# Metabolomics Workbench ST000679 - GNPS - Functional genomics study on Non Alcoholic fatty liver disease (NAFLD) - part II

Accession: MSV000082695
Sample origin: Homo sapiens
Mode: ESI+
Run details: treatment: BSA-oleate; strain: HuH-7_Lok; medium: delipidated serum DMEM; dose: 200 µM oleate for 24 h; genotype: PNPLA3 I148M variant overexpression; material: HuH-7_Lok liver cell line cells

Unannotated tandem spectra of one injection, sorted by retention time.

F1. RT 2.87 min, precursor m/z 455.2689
{"peak_list": [[321.2100, 100], [395.2466, 21], [455.2673, 75]]}

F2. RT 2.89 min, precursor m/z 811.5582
{"peak_list": [[321.2101, 27], [395.2462, 21], [455.2678, 72], [659.4927, 10], [751.5367, 13], [751.5712, 4], [794.4280, 3], [811.5631, 100]]}

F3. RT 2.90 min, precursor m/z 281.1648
{"peak_list": [[121.0284, 5], [122.0327, 4], [123.0334, 3], [149.0236, 53], [150.0261, 78], [151.0275, 100], [205.0844, 4], [206.0906, 9], [207.0931, 19], [281.1668, 28]]}

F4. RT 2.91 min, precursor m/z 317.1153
{"peak_list": [[59.0607, 2], [214.9541, 3], [254.2499, 1], [256.9650, 19], [300.2528, 5], [317.1156, 100]]}

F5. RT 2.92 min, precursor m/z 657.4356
{"peak_list": [[301.1393, 100], [379.2773, 33], [584.2558, 4], [640.3196, 14], [657.4384, 23]]}

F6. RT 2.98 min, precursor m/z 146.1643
{"peak_list": [[58.0677, 6], [72.0823, 93], [75.0928, 5], [84.0819, 17], [104.9938, 5], [112.1125, 37], [129.1399, 26], [146.1655, 100]]}

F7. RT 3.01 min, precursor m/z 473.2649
{"peak_list": [[59.0622, 16], [88.0793, 2], [88.1124, 62], [301.1480, 2], [413.2484, 2], [413.2899, 2], [455.3851, 2], [473.2644, 100]]}

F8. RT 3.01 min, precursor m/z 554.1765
{"peak_list": [[207.0329, 8], [223.0643, 25], [266.9986, 19], [281.0534, 20], [297.0840, 7], [355.0713, 64], [371.1020, 100], [537.1556, 13], [537.4352, 16], [554.1728, 28]]}

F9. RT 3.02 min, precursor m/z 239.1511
{"peak_list": [[59.0537, 15], [105.0328, 39], [127.0471, 56], [127.0840, 37], [152.0684, 18], [155.0461, 24], [163.0780, 77], [180.9755, 20], [197.0929, 100], [197.1378, 46]]}

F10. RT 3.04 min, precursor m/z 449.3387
{"peak_list": [[59.0629, 64], [368.3405, 7], [385.3376, 5], [386.3380, 6], [386.3561, 14], [414.3312, 8], [414.3528, 7], [414.3639, 5], [431.3849, 5], [449.3377, 100]]}

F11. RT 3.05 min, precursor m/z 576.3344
{"peak_list": [[119.0846, 22], [133.0650, 5], [235.1459, 4], [263.1251, 11], [397.2003, 10], [411.1830, 7], [531.2736, 100], [576.3348, 51]]}

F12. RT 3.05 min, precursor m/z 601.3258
{"peak_list": [[71.0615, 28], [133.0900, 5], [312.3069, 2], [584.4234, 10], [601.3281, 100]]}

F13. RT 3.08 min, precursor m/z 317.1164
{"peak_list": [[57.0717, 1], [88.1162, 2], [98.9702, 1], [128.9495, 1], [147.0788, 3], [214.9549, 2], [256.8757, 2], [256.9642, 16], [282.2514, 2], [317.1142, 100]]}

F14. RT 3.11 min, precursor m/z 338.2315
{"peak_list": [[59.0628, 100], [60.0659, 16], [60.0854, 17], [101.0625, 3], [149.0257, 4], [279.1660, 6]]}

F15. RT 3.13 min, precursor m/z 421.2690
{"peak_list": [[59.0624, 7], [143.1183, 9], [256.9699, 4], [256.9929, 4], [309.2074, 10], [326.0472, 6], [347.2201, 15], [361.1399, 5], [403.2347, 6], [421.2668, 100]]}

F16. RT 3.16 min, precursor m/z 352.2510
{"peak_list": [[74.0977, 100], [99.0621, 19], [101.0573, 5], [133.0903, 6], [249.1377, 6], [269.1256, 6], [275.1021, 6], [279.0910, 9], [317.2868, 9], [335.2832, 7]]}

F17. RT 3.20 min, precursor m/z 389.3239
{"peak_list": [[307.2429, 4], [329.2420, 76], [372.3212, 4], [389.3233, 100]]}

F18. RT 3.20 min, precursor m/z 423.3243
{"peak_list": [[181.0527, 3], [195.1176, 3], [323.2258, 13], [341.1991, 6], [341.2233, 3], [382.2206, 3], [382.2716, 3], [405.3564, 2], [406.3611, 9], [423.3228, 100]]}

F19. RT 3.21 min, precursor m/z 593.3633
{"peak_list": [[249.0337, 1], [251.0479, 6], [307.1069, 7], [307.1285, 1], [363.1727, 21], [419.2288, 9], [475.2818, 5], [475.3015, 8], [576.3406, 2], [593.3596, 100]]}

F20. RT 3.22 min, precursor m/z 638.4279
{"peak_list": [[59.0624, 14], [525.1846, 3], [526.1856, 8], [581.2461, 4], [582.2471, 20], [603.5179, 3], [603.5400, 3], [621.2965, 4], [621.3271, 3], [638.4330, 100]]}

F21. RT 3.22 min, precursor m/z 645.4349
{"peak_list": [[301.1411, 100], [367.2829, 16], [585.3928, 5], [645.4272, 22]]}

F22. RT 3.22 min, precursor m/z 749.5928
{"peak_list": [[367.2842, 23], [391.2074, 4], [405.2335, 7], [405.2961, 76], [437.2525, 5], [465.2475, 25], [615.4655, 16], [629.4758, 26], [689.4958, 100]]}

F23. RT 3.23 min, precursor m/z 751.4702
{"peak_list": [[368.2878, 16], [405.2894, 28], [405.3126, 18], [406.3008, 44], [407.3039, 19], [631.4820, 19], [689.5170, 25], [690.5032, 17], [691.5093, 75], [751.4630, 100]]}

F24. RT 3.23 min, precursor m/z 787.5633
{"peak_list": [[309.2095, 13], [383.2490, 6], [405.2959, 3], [443.2687, 62], [503.1945, 4], [635.4915, 6], [653.4985, 7], [667.5268, 4], [727.5407, 28], [787.5588, 100]]}

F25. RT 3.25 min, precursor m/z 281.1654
{"peak_list": [[121.0287, 4], [122.0319, 4], [149.0232, 55], [150.0264, 82], [151.0282, 100], [205.0849, 3], [206.0896, 8], [207.0908, 20], [281.1658, 28]]}

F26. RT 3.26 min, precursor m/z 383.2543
{"peak_list": [[273.2576, 4], [291.2634, 6], [301.1421, 8], [323.2264, 100], [324.2302, 4], [383.2532, 55]]}

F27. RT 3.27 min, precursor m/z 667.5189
{"peak_list": [[309.2086, 13], [323.2242, 24], [383.2336, 1], [383.2555, 2], [607.4946, 21], [667.5156, 100]]}

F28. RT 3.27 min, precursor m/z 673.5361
{"peak_list": [[329.2408, 100], [367.2816, 15], [389.2586, 5], [613.5001, 13], [673.5292, 81]]}

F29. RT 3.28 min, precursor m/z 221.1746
{"peak_list": [[81.0707, 7], [161.0956, 88], [204.1055, 45], [221.1746, 100]]}

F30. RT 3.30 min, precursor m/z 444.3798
{"peak_list": [[59.0630, 47], [323.2248, 2], [324.2296, 11], [384.2515, 4], [444.3793, 100]]}

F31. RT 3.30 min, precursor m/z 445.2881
{"peak_list": [[59.0621, 100], [60.0659, 14], [202.9624, 3], [324.2275, 4], [325.2285, 10], [385.2511, 5]]}

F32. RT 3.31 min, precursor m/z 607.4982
{"peak_list": [[301.1421, 100], [323.2249, 22], [329.2416, 70], [547.3274, 3]]}

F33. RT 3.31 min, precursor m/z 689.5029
{"peak_list": [[301.1349, 5], [323.2227, 3], [405.2316, 4], [411.2513, 3], [629.4780, 100], [654.4669, 5], [689.5037, 17]]}

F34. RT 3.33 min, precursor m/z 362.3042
{"peak_list": [[57.0721, 4], [95.0854, 3], [253.2522, 23], [271.2617, 8], [295.2327, 3], [309.2398, 5], [327.2538, 5], [327.2894, 100], [345.2985, 79]]}

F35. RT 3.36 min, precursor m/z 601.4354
{"peak_list": [[59.0634, 3], [413.3101, 3], [413.3272, 3], [426.3339, 3], [463.2900, 17], [481.2134, 14], [541.1638, 3], [541.3168, 12], [542.3242, 5], [601.4406, 100]]}

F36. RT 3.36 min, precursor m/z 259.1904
{"peak_list": [[97.9917, 6], [98.9744, 42], [158.0117, 100], [159.0437, 8], [199.0394, 30], [200.1301, 11], [218.0773, 7], [222.9123, 7], [227.1899, 11], [241.1566, 9]]}

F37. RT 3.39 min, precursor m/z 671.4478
{"peak_list": [[301.1403, 13], [393.2968, 100]]}

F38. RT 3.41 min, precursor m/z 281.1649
{"peak_list": [[121.0281, 4], [149.0233, 57], [150.0260, 85], [151.0277, 100], [205.0874, 4], [206.0899, 10], [207.0892, 19], [281.1648, 26]]}

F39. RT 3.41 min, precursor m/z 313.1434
{"peak_list": [[91.0553, 65], [149.0227, 100], [205.0837, 29], [212.1244, 6], [296.2236, 5], [296.3224, 6], [313.1473, 40]]}

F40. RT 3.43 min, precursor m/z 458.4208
{"peak_list": [[88.1122, 92], [315.1737, 11], [324.2309, 8], [398.3042, 11], [405.3376, 11], [423.3249, 10], [423.3674, 27], [441.3022, 11], [441.3240, 10], [458.4189, 100]]}

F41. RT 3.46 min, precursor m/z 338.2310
{"peak_list": [[59.0629, 100], [60.0642, 12], [60.0831, 34], [149.0246, 6], [205.0939, 8], [237.1227, 8], [254.1926, 7], [256.2597, 18], [280.1929, 10], [296.2018, 17]]}

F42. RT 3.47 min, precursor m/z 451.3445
{"peak_list": [[59.0622, 23], [60.0642, 6], [173.0861, 4], [333.2638, 3], [349.2416, 5], [350.2477, 25], [368.2141, 3], [392.2951, 5], [409.2630, 3], [451.3465, 100]]}

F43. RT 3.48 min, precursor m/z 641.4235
{"peak_list": [[111.0916, 4], [219.1745, 100], [251.0766, 15], [301.1314, 6], [301.1459, 11], [363.2574, 24], [581.1606, 6], [582.3799, 19], [623.1857, 30]]}

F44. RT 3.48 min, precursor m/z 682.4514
{"peak_list": [[119.0855, 14], [531.2837, 18], [581.2117, 15], [622.2611, 16], [637.2896, 24], [637.3509, 100], [665.3286, 85], [665.3545, 12], [665.4555, 12], [682.4567, 91]]}

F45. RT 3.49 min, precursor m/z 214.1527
{"peak_list": [[85.0368, 5], [112.9636, 5], [113.0352, 32], [127.0875, 23], [155.0807, 27], [155.0879, 9], [172.9871, 11], [185.1050, 10], [197.1290, 100], [214.1549, 72]]}

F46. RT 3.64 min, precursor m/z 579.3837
{"peak_list": [[59.0629, 3], [301.1404, 100], [579.3795, 39]]}

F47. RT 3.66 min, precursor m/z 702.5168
{"peak_list": [[133.0641, 1], [177.0899, 12], [391.2791, 2], [391.2928, 1], [423.3390, 1], [424.3537, 2], [503.2896, 2], [561.4476, 2], [661.2930, 2], [702.5126, 100]]}

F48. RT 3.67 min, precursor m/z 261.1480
{"peak_list": [[98.9754, 100], [99.9808, 51], [139.9986, 31], [159.0291, 14], [159.9980, 14], [160.0417, 5], [201.0242, 21]]}

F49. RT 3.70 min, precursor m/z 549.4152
{"peak_list": [[133.0858, 8], [177.1163, 4], [204.9788, 7], [317.1063, 25], [406.2542, 4], [489.2498, 41], [532.2529, 5], [532.2817, 12], [540.9034, 29], [549.4196, 100]]}

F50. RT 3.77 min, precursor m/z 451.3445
{"peak_list": [[59.0624, 28], [60.0657, 5], [60.0820, 3], [149.0225, 2], [173.0745, 1], [255.1563, 2], [392.2768, 2], [392.2975, 2], [434.3367, 1], [451.3466, 100]]}

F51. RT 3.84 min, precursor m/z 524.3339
{"peak_list": [[117.0693, 15], [118.0727, 7], [133.0643, 22], [133.0901, 6], [357.2437, 82], [402.2403, 7], [408.3266, 4], [489.3126, 4], [489.3773, 7], [524.3317, 100]]}

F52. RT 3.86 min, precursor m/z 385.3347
{"peak_list": [[59.0622, 7], [135.1163, 5], [145.1019, 5], [159.1157, 8], [213.1620, 6], [255.2102, 7], [275.2734, 11], [293.2842, 29], [311.2917, 5], [367.3296, 100]]}

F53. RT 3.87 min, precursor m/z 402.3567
{"peak_list": [[121.1012, 5], [135.1162, 6], [149.1321, 3], [275.2730, 21], [293.2838, 59], [311.2942, 6], [367.3209, 98], [384.3309, 5], [385.3321, 100]]}

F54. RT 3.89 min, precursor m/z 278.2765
{"peak_list": [[98.9745, 9], [149.0228, 100], [158.0120, 22], [205.0856, 29], [218.0707, 4], [261.2437, 6]]}

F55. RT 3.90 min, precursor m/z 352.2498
{"peak_list": [[74.0976, 100], [251.1376, 4], [251.1826, 4], [265.1625, 4], [269.1522, 9], [269.1841, 5], [279.0900, 6], [335.2170, 11], [335.2934, 18], [352.2494, 65]]}

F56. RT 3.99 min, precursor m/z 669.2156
{"peak_list": [[59.0623, 10], [219.1734, 14], [279.0884, 14], [279.1566, 5], [413.2686, 13], [540.3135, 2], [596.3843, 9], [630.7216, 4], [652.3779, 4], [669.2222, 100]]}

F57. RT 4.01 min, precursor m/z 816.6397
{"peak_list": [[184.0708, 2], [339.2880, 2], [462.2986, 5], [639.4990, 8], [657.5096, 4], [675.5162, 3], [780.5172, 4], [798.5325, 13], [799.6098, 7], [816.6402, 100]]}

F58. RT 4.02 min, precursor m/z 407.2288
{"peak_list": [[129.0970, 17], [136.9743, 35], [149.0233, 10], [164.9676, 29], [182.9745, 44], [302.9186, 9], [389.2371, 10], [389.3387, 13], [391.2810, 28], [407.2312, 100]]}

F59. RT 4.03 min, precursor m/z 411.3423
{"peak_list": [[149.0244, 30], [150.0244, 35], [151.0294, 39], [152.0278, 19], [169.0389, 20], [301.1464, 16], [319.2981, 26], [355.2359, 25], [393.3461, 18], [394.2922, 100]]}

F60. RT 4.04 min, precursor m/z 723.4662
{"peak_list": [[184.0777, 10], [219.1733, 100], [386.2795, 5], [413.2649, 8], [650.3704, 13], [663.4492, 3], [706.4466, 42]]}

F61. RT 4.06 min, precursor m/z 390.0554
{"peak_list": [[129.0529, 32], [149.0266, 82], [167.0339, 87], [219.1349, 31], [245.2292, 32], [261.1833, 8], [311.3021, 37], [355.2839, 54], [355.2954, 29], [373.3206, 100]]}

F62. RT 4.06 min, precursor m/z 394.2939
{"peak_list": [[122.0311, 6], [149.0240, 64], [150.0259, 71], [151.0276, 89], [152.0309, 35], [169.0367, 13], [170.0386, 11], [281.1645, 12], [377.3327, 8], [394.2982, 100]]}

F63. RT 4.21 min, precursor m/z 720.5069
{"peak_list": [[149.0215, 8], [184.0724, 100], [205.0861, 6], [313.1424, 24], [330.1696, 6], [391.2858, 16], [496.3440, 15], [605.5547, 22], [660.1680, 6], [702.5037, 74]]}

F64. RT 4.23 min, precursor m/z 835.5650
{"peak_list": [[219.1740, 10], [308.1247, 6], [364.1871, 14], [470.2299, 2], [526.2913, 5], [582.3524, 8], [688.4024, 3], [744.4681, 2], [818.5496, 3], [835.5595, 100]]}

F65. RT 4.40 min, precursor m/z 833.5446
{"peak_list": [[163.1107, 2], [219.1741, 10], [486.2227, 2], [524.2780, 2], [542.2863, 3], [686.3728, 5], [704.3921, 11], [742.4435, 2], [760.4531, 7], [833.5423, 100]]}

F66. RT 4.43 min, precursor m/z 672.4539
{"peak_list": [[146.9776, 2], [184.0715, 3], [394.2916, 3], [467.3991, 2], [467.4393, 2], [489.3878, 10], [529.3788, 3], [613.3837, 15], [655.5312, 3], [672.4537, 100]]}

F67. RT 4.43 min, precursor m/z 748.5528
{"peak_list": [[184.0704, 17], [494.3115, 1], [688.4169, 1], [730.5366, 16], [748.5459, 100]]}

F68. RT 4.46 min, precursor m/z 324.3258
{"peak_list": [[86.0986, 2], [149.0226, 24], [205.0865, 11], [223.1097, 2], [240.1427, 1], [279.0911, 1], [279.1626, 19], [282.1696, 2], [289.1747, 1], [324.3268, 100]]}

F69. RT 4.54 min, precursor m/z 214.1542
{"peak_list": [[85.0422, 11], [112.9643, 13], [113.0345, 46], [113.9513, 10], [127.0859, 29], [155.0840, 43], [172.9908, 27], [197.1275, 100], [197.1525, 7], [214.1570, 94]]}

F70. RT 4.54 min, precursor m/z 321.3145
{"peak_list": [[59.0695, 7], [69.0724, 5], [149.0157, 4], [191.0785, 11], [219.1745, 15], [238.1507, 8], [238.1724, 8], [293.2385, 8], [303.3100, 13], [321.3130, 100]]}

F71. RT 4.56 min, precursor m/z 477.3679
{"peak_list": [[59.0625, 27], [215.1390, 6], [223.0530, 8], [271.2076, 11], [279.1136, 19], [305.0327, 13], [335.1776, 39], [361.0983, 27], [417.1594, 79], [477.3694, 100]]}

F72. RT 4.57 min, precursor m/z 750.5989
{"peak_list": [[184.0722, 38], [185.0756, 5], [413.2640, 100], [575.5082, 6], [732.5294, 4]]}

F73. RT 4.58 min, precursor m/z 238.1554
{"peak_list": [[84.0823, 15], [154.0691, 11], [155.1150, 11], [179.0778, 9], [193.1596, 7], [196.1070, 13], [196.1401, 22], [221.1531, 21], [221.1715, 11], [238.1538, 100]]}

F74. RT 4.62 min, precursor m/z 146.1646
{"peak_list": [[58.0690, 8], [72.0820, 96], [75.0947, 4], [84.0826, 23], [104.9923, 4], [112.1121, 36], [129.1397, 30], [146.1657, 100]]}

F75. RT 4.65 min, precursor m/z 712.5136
{"peak_list": [[88.1130, 10], [141.1615, 2], [273.2404, 1], [571.4724, 4], [641.5102, 1], [652.2867, 2], [683.5193, 2], [695.3748, 2], [695.4287, 2], [712.5080, 100]]}

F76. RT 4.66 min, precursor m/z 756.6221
{"peak_list": [[133.0870, 3], [184.0706, 7], [273.2380, 5], [339.2892, 4], [597.4891, 29], [615.4948, 36], [671.5151, 8], [698.4636, 6], [738.5005, 35], [756.6115, 100]]}

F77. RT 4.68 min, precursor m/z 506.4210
{"peak_list": [[88.1122, 82], [301.2929, 9], [377.0876, 20], [377.1924, 17], [433.1516, 38], [433.2506, 4], [433.2698, 8], [489.2142, 14], [489.3118, 35], [506.4171, 100]]}

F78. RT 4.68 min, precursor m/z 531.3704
{"peak_list": [[59.0624, 14], [88.1145, 4], [301.1385, 9], [490.2708, 6], [531.3734, 100]]}

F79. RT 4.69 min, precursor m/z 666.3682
{"peak_list": [[509.1835, 11], [565.2469, 8], [621.3101, 88], [666.3676, 100]]}

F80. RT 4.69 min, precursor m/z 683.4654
{"peak_list": [[455.1312, 3], [500.4432, 5], [510.1907, 10], [511.1913, 17], [566.2523, 7], [567.2526, 16], [621.3149, 5], [622.3110, 20], [623.3162, 100], [624.4388, 9]]}

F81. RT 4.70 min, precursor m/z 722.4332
{"peak_list": [[101.1081, 1], [102.1285, 26], [509.1839, 3], [565.2443, 2], [621.3102, 41], [720.1201, 1], [722.4277, 100]]}

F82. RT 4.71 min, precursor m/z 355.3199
{"peak_list": [[57.0750, 3], [69.0702, 3], [81.0700, 3], [267.2614, 5], [303.3041, 6], [321.3167, 14], [337.3196, 31], [338.3439, 100]]}

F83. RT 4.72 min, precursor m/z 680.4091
{"peak_list": [[59.0632, 41], [60.0656, 4], [335.1761, 4], [453.1224, 4], [509.1862, 22], [565.2479, 16], [621.3107, 100], [622.3155, 8], [678.2026, 5]]}

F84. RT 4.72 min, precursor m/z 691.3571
{"peak_list": [[69.0467, 1], [71.0619, 15], [184.0729, 8], [301.1419, 4], [413.2667, 12], [576.5093, 1], [640.7561, 1], [661.3900, 1], [673.5156, 1], [691.3633, 100]]}

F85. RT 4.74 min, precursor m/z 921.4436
{"peak_list": [[301.1409, 16], [643.2922, 100], [921.4448, 57]]}

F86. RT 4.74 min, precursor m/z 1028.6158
{"peak_list": [[509.1870, 4], [565.2463, 8], [621.3102, 100], [638.3387, 44], [1028.6177, 21]]}

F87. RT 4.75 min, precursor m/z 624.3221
{"peak_list": [[223.0514, 2], [224.0543, 2], [455.1284, 3], [456.1336, 3], [510.1877, 2], [511.1909, 9], [512.1927, 14], [567.2532, 4], [568.2554, 13], [624.3193, 100]]}

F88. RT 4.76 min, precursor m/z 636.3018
{"peak_list": [[184.0733, 33], [337.1533, 10], [494.4256, 25], [495.4335, 59], [509.2072, 11], [521.4578, 6], [619.2971, 37], [619.4338, 7], [621.2933, 100], [636.3034, 45]]}

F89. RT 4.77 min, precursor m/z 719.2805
{"peak_list": [[184.0726, 88], [701.5557, 11], [719.2769, 100]]}

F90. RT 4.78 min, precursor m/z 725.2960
{"peak_list": [[624.3196, 4], [643.2908, 100], [684.2333, 8], [725.2888, 69]]}

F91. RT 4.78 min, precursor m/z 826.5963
{"peak_list": [[184.0720, 11], [391.2801, 3], [419.3190, 3], [655.3147, 2], [706.2910, 1], [741.5516, 1], [808.5803, 19], [809.4553, 1], [823.9556, 1], [826.5886, 100]]}

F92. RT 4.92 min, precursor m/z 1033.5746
{"peak_list": [[413.2651, 50], [643.2913, 63], [1033.5667, 100]]}

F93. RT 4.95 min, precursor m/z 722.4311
{"peak_list": [[101.1088, 2], [102.1278, 15], [184.0736, 7], [339.2975, 1], [340.2957, 1], [607.5690, 1], [621.2985, 6], [663.3867, 1], [705.4957, 2], [722.4241, 100]]}

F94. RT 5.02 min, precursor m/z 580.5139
{"peak_list": [[133.0895, 1], [283.1689, 3], [283.1818, 3], [301.1414, 35], [302.1437, 43], [413.2980, 4], [423.3215, 5], [563.4721, 1], [580.5129, 100]]}

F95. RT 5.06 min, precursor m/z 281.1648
{"peak_list": [[122.0295, 5], [149.0229, 51], [150.0255, 82], [151.0276, 100], [205.0848, 5], [206.0912, 8], [207.0892, 21], [281.1651, 24]]}

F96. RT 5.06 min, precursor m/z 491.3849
{"peak_list": [[59.0623, 26], [100.1129, 4], [101.1114, 9], [362.1581, 6], [390.2155, 6], [449.3686, 3], [474.3040, 21], [491.3842, 100]]}

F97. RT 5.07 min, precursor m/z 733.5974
{"peak_list": [[184.0730, 23], [675.5423, 100], [733.5922, 19]]}

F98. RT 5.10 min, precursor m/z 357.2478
{"peak_list": [[118.9247, 6], [162.9441, 21], [166.0582, 5], [222.0233, 6], [283.2368, 4], [339.2505, 7], [339.2712, 5], [340.3559, 97], [348.2410, 30], [357.2488, 100]]}

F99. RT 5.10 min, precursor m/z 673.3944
{"peak_list": [[119.0818, 6], [184.0712, 31], [484.3761, 23], [532.4453, 53], [656.4587, 13], [673.3969, 100]]}

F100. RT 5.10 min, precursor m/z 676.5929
{"peak_list": [[124.9999, 5], [184.0727, 100], [185.0759, 39], [658.5341, 9], [674.3867, 4]]}

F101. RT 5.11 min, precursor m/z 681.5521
{"peak_list": [[184.0725, 100], [185.0770, 41], [186.0777, 34], [468.4694, 7], [498.4839, 40], [509.1822, 6], [565.2452, 7], [621.3117, 36], [622.4811, 96], [639.3279, 6]]}

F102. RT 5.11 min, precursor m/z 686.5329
{"peak_list": [[149.0231, 15], [184.0742, 25], [205.0840, 4], [279.1592, 19], [391.2863, 44], [492.4658, 4], [514.4562, 17], [545.4567, 10], [638.4570, 34], [675.5385, 100]]}

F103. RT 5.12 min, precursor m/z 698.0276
{"peak_list": [[474.4727, 3], [514.4603, 71], [515.4620, 21], [638.4507, 100], [639.4551, 39]]}

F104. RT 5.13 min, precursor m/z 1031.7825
{"peak_list": [[641.4155, 5], [642.4083, 3], [684.5107, 4], [694.5159, 12], [697.5407, 2], [698.5606, 1], [700.4933, 17], [701.4835, 16], [793.4678, 2], [1031.7784, 100]]}

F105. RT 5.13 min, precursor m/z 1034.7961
{"peak_list": [[450.3014, 6], [514.4460, 5], [638.4591, 13], [678.4968, 6], [678.5269, 8], [679.5087, 11], [695.9974, 11], [697.5221, 100], [698.5177, 8], [700.4812, 7]]}

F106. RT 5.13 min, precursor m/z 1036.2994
{"peak_list": [[514.4632, 4], [638.4489, 14], [639.4488, 4], [697.5222, 100], [698.5229, 10], [698.5565, 5], [700.4818, 15], [700.5153, 4], [701.4911, 4]]}

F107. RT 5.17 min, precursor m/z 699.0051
{"peak_list": [[450.2975, 11], [451.3042, 8], [514.4579, 27], [515.4620, 28], [517.4231, 12], [638.4501, 47], [639.4547, 45], [641.4149, 23], [678.5085, 20], [698.9946, 100]]}

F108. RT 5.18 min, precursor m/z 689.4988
{"peak_list": [[184.0722, 24], [450.2974, 3], [495.4395, 4], [517.4247, 9], [641.4155, 14], [678.5057, 100]]}

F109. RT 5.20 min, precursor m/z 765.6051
{"peak_list": [[184.0734, 13], [311.2577, 26], [312.2620, 23], [339.2904, 25], [340.2939, 31], [624.5068, 4], [678.5056, 100], [730.5173, 5], [748.5186, 27]]}

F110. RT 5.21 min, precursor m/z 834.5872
{"peak_list": [[184.0725, 6], [236.2360, 3], [264.2682, 6], [474.4613, 3], [492.4793, 34], [510.4917, 7], [649.5219, 5], [776.5783, 54], [816.5869, 38], [834.5901, 100]]}

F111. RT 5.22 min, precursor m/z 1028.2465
{"peak_list": [[184.0736, 10], [621.3116, 43], [638.3335, 18], [678.4750, 10], [678.5080, 86], [679.5039, 9], [700.4882, 100], [701.4799, 8], [701.4964, 9], [1028.2443, 49]]}

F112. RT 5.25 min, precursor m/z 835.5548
{"peak_list": [[219.1737, 6], [364.1883, 11], [526.2884, 4], [582.3506, 5], [688.3964, 3], [723.5398, 3], [775.4755, 8], [777.5878, 22], [817.5926, 4], [835.5608, 100]]}

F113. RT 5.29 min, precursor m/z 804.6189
{"peak_list": [[184.0725, 12], [413.2652, 4], [414.2674, 4], [663.4994, 1], [704.5227, 4], [746.5346, 2], [760.4826, 3], [786.5230, 1], [786.5948, 3], [804.6078, 100]]}

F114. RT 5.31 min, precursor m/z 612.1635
{"peak_list": [[207.0327, 19], [223.0641, 35], [265.0150, 7], [281.0521, 100], [297.0815, 68], [299.0647, 14], [355.0690, 100], [595.1266, 13], [595.1504, 20], [612.1680, 87]]}

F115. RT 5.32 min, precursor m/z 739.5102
{"peak_list": [[549.4911, 12], [550.4902, 100], [556.4490, 3], [598.4821, 4], [680.4420, 7], [722.5055, 8], [739.5208, 93]]}

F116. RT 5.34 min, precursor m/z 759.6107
{"peak_list": [[184.0739, 33], [574.4879, 12], [600.4901, 6], [618.4583, 5], [618.5183, 33], [640.4598, 8], [699.5424, 48], [701.5617, 100], [729.4981, 4], [741.5205, 6]]}

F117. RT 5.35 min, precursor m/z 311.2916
{"peak_list": [[83.0879, 13], [161.1123, 7], [165.1623, 8], [221.1161, 15], [247.2306, 15], [247.2505, 16], [265.2574, 18], [294.1756, 18], [294.2032, 23], [311.2908, 100]]}

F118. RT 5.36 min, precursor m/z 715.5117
{"peak_list": [[184.0734, 22], [521.4455, 5], [543.4415, 10], [656.4387, 15], [667.4319, 15], [704.5250, 99], [705.5234, 4], [715.5154, 100]]}
